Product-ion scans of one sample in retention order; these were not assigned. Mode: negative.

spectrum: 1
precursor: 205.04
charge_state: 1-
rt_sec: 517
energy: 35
Mz: [172.92, 142.99, 111.89, 110.93]
intensity: [100.0, 4.7, 4.2, 63.8]

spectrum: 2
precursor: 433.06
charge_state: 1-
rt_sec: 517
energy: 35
Mz: [401.99, 400.87, 369.01, 348.89, 347.89, 207.04, 204.97, 191.09]
intensity: [15.7, 100.0, 7.3, 10.1, 19.1, 6.1, 13.6, 6.0]

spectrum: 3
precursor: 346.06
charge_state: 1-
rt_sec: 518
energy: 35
Mz: [328.81, 314.89, 300.97, 299.99, 299.05, 278.97, 276.82, 248.89, 212.01, 210.92]
intensity: [11.5, 10.0, 8.4, 9.5, 64.5, 9.0, 13.1, 7.9, 8.6, 100.0]

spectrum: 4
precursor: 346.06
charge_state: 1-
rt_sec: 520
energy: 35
Mz: [314.81, 300.89, 299.92, 298.95, 278.76, 276.76, 211.83, 210.95, 192.95, 150.92]
intensity: [6.9, 7.1, 12.7, 54.8, 11.6, 16.9, 9.9, 100.0, 9.7, 12.0]

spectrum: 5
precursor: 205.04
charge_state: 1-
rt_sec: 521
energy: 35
Mz: [172.85, 143.01, 110.89]
intensity: [100.0, 5.2, 64.3]

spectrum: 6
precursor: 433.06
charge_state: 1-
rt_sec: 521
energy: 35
Mz: [401.89, 400.88, 368.87, 348.89, 347.87, 304.06, 207.12, 205.07, 190.95]
intensity: [15.6, 100.0, 7.9, 14.9, 28.8, 6.6, 5.4, 15.3, 4.5]

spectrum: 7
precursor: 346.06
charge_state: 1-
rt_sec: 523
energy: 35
Mz: [314.71, 299.98, 298.91, 278.85, 276.81, 248.90, 211.95, 211.04, 191.02, 150.88]
intensity: [8.0, 9.5, 39.2, 8.2, 8.9, 6.5, 4.9, 100.0, 4.5, 11.5]

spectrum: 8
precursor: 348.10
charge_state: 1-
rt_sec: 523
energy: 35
Mz: [305.05, 304.02, 290.92, 207.02]
intensity: [4.1, 100.0, 25.1, 87.5]

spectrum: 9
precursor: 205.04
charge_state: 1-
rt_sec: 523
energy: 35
Mz: [173.88, 172.84, 143.00, 110.95]
intensity: [4.4, 100.0, 6.2, 59.9]

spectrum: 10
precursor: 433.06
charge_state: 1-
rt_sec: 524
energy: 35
Mz: [401.86, 400.86, 368.92, 364.87, 348.85, 347.85, 304.13, 207.07, 204.98, 191.03]
intensity: [12.8, 100.0, 10.0, 4.7, 19.9, 25.1, 9.3, 9.5, 15.3, 6.4]

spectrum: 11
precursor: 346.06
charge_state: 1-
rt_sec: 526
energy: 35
Mz: [314.81, 302.88, 300.86, 298.99, 278.92, 276.86, 212.01, 210.90, 192.87, 150.90]
intensity: [6.2, 4.8, 5.6, 21.1, 8.4, 8.8, 5.9, 100.0, 6.0, 8.8]

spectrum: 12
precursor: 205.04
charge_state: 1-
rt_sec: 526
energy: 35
Mz: [172.94, 142.99, 110.91]
intensity: [100.0, 4.8, 58.8]

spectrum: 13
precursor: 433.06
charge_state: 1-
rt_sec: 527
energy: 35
Mz: [401.92, 400.91, 369.03, 364.79, 348.84, 347.83, 304.02, 207.02, 204.98, 191.02]
intensity: [11.1, 100.0, 4.9, 6.3, 18.5, 42.3, 12.9, 8.3, 19.4, 6.7]

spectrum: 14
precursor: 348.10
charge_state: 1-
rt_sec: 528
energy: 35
Mz: [305.07, 304.03, 290.86, 206.98]
intensity: [7.9, 100.0, 27.6, 99.9]

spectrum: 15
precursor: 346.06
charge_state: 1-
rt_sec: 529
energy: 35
Mz: [314.83, 302.74, 300.89, 298.98, 278.92, 276.91, 212.01, 211.04, 191.03, 151.06]
intensity: [17.4, 12.5, 17.0, 60.9, 9.2, 13.6, 7.1, 100.0, 7.3, 9.0]

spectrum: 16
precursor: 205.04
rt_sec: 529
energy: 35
Mz: [173.89, 172.85, 142.92, 111.04]
intensity: [5.0, 100.0, 6.1, 64.2]

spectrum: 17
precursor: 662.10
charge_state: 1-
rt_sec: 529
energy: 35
Mz: [602.39, 601.32, 600.27, 599.34, 591.93, 540.00]
intensity: [4.3, 30.8, 79.4, 5.7, 4.3, 100.0]

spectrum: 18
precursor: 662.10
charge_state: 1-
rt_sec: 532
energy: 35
Mz: [601.24, 600.30, 539.94]
intensity: [19.1, 41.2, 100.0]

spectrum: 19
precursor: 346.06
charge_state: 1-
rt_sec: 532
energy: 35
Mz: [314.67, 300.85, 300.00, 299.01, 278.79, 276.88, 260.83, 228.87, 218.96, 211.07]
intensity: [28.6, 24.3, 18.0, 100.0, 28.7, 32.0, 10.5, 10.2, 17.3, 53.0]

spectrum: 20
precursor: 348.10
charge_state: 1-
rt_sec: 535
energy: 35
Mz: [305.04, 303.98, 290.90, 206.97]
intensity: [7.6, 100.0, 23.7, 93.6]

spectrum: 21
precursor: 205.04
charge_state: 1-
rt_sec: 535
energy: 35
Mz: [172.81, 143.08, 110.89]
intensity: [100.0, 4.9, 60.1]

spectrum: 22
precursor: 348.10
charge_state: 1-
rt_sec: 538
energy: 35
Mz: [304.99, 303.99, 290.94, 208.06, 206.96]
intensity: [8.5, 96.2, 23.9, 4.0, 100.0]

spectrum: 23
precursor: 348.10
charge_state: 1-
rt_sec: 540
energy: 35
Mz: [305.10, 304.11, 302.96, 207.89, 206.95, 191.06]
intensity: [10.3, 92.7, 7.5, 8.3, 100.0, 7.1]

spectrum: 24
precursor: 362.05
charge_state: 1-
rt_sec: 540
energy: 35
Mz: [211.96, 210.87]
intensity: [5.8, 100.0]

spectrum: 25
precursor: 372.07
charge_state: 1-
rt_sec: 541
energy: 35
Mz: [300.02, 282.00, 275.09, 274.02]
intensity: [35.6, 11.2, 12.9, 100.0]

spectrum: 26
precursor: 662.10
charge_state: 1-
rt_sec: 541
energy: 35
Mz: [643.31, 630.09, 629.23, 602.42, 601.46, 600.37, 585.05, 566.97, 471.16, 469.07]
intensity: [26.7, 37.8, 100.0, 18.1, 30.7, 87.6, 43.4, 24.8, 51.5, 87.7]

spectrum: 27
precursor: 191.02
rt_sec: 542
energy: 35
Mz: [172.84, 111.94, 110.90]
intensity: [20.3, 6.4, 100.0]

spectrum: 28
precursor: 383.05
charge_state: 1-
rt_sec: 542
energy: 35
Mz: [190.91]
intensity: [100.0]

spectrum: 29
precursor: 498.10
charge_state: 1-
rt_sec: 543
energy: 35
Mz: [478.99, 462.98, 305.94, 271.97, 254.08, 190.98]
intensity: [7.7, 21.3, 16.9, 7.5, 10.5, 100.0]

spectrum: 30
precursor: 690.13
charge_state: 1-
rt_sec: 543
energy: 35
Mz: [670.97, 656.93, 648.36, 548.94, 497.00, 495.94, 406.82, 406.00, 404.99, 322.85]
intensity: [12.5, 9.8, 8.2, 8.8, 29.4, 7.7, 8.6, 50.2, 100.0, 18.4]

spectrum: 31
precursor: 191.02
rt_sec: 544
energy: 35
Mz: [172.86, 111.96, 110.90]
intensity: [18.7, 5.8, 100.0]

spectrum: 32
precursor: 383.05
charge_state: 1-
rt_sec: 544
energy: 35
Mz: [190.90]
intensity: [100.0]

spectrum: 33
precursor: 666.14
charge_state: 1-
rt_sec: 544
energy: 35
Mz: [647.88, 645.91, 484.08, 474.76, 473.79, 472.95, 408.04, 397.08, 360.04, 358.86]
intensity: [17.9, 30.3, 12.2, 19.0, 100.0, 78.2, 43.6, 23.3, 16.1, 18.7]

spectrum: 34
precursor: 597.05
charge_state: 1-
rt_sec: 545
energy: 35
Mz: [404.88]
intensity: [100.0]

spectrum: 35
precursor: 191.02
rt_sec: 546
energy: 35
Mz: [172.89, 111.92, 110.92]
intensity: [20.0, 5.2, 100.0]

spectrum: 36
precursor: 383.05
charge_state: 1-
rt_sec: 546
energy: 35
Mz: [190.94]
intensity: [100.0]

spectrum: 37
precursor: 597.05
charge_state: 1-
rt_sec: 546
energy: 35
Mz: [404.87]
intensity: [100.0]

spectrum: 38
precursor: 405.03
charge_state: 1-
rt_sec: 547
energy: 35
Mz: [386.88, 192.02, 190.94]
intensity: [15.7, 5.4, 100.0]

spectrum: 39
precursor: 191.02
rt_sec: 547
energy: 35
Mz: [172.88, 112.01, 110.92]
intensity: [17.2, 5.2, 100.0]

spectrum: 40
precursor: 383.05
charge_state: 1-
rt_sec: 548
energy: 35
Mz: [190.91]
intensity: [100.0]

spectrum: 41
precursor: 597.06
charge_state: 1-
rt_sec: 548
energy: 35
Mz: [405.01]
intensity: [100.0]

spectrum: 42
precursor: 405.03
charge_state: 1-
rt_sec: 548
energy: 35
Mz: [386.89, 192.00, 190.91]
intensity: [13.1, 5.5, 100.0]

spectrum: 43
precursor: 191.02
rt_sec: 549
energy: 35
Mz: [172.91, 111.99, 110.92]
intensity: [20.5, 5.3, 100.0]

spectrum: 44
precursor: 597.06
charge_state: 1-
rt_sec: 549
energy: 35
Mz: [404.91]
intensity: [100.0]

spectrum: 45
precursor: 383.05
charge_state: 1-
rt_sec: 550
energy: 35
Mz: [191.06]
intensity: [100.0]

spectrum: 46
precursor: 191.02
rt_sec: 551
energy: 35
Mz: [172.85, 111.99, 110.89]
intensity: [20.6, 5.2, 100.0]

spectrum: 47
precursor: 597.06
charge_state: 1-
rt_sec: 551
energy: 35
Mz: [404.99]
intensity: [100.0]

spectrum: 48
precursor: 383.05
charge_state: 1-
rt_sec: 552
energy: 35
Mz: [350.80, 190.91]
intensity: [4.1, 100.0]

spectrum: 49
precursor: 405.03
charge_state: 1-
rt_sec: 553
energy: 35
Mz: [386.89, 192.00, 190.94]
intensity: [14.0, 4.9, 100.0]

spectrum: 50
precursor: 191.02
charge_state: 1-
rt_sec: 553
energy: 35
Mz: [172.96, 111.93, 110.93]
intensity: [21.8, 5.7, 100.0]

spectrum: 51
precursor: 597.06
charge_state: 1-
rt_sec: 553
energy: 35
Mz: [478.94, 404.94]
intensity: [11.4, 100.0]

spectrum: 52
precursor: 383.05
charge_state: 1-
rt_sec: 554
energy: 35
Mz: [366.02, 350.79, 339.85, 338.84, 306.99, 302.07, 295.80, 264.94, 191.06]
intensity: [5.5, 9.7, 11.0, 4.4, 7.7, 7.1, 6.6, 10.9, 100.0]

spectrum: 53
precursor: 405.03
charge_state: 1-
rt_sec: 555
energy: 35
Mz: [386.84, 190.98]
intensity: [12.5, 100.0]

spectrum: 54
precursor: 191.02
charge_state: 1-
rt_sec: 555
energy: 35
Mz: [172.86, 111.90, 110.92]
intensity: [18.8, 6.3, 100.0]

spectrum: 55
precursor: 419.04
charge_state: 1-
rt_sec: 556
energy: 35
Mz: [400.88, 386.91, 192.03, 190.99]
intensity: [6.3, 27.3, 5.6, 100.0]

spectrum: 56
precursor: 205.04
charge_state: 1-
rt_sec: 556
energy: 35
Mz: [174.04, 172.87, 143.01, 110.94]
intensity: [4.7, 100.0, 7.8, 81.4]

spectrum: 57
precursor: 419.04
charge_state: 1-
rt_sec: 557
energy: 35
Mz: [400.92, 386.88, 191.95, 190.95]
intensity: [6.1, 28.4, 4.3, 100.0]

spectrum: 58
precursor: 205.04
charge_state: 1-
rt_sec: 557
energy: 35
Mz: [174.00, 172.89, 143.00, 110.89]
intensity: [6.3, 100.0, 6.9, 86.3]

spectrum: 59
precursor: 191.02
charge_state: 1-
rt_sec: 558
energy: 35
Mz: [172.86, 111.94, 110.90]
intensity: [21.2, 7.1, 100.0]

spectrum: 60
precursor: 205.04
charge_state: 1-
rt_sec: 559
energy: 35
Mz: [174.00, 172.92, 142.99, 111.95, 110.92]
intensity: [4.1, 100.0, 8.0, 4.2, 91.1]

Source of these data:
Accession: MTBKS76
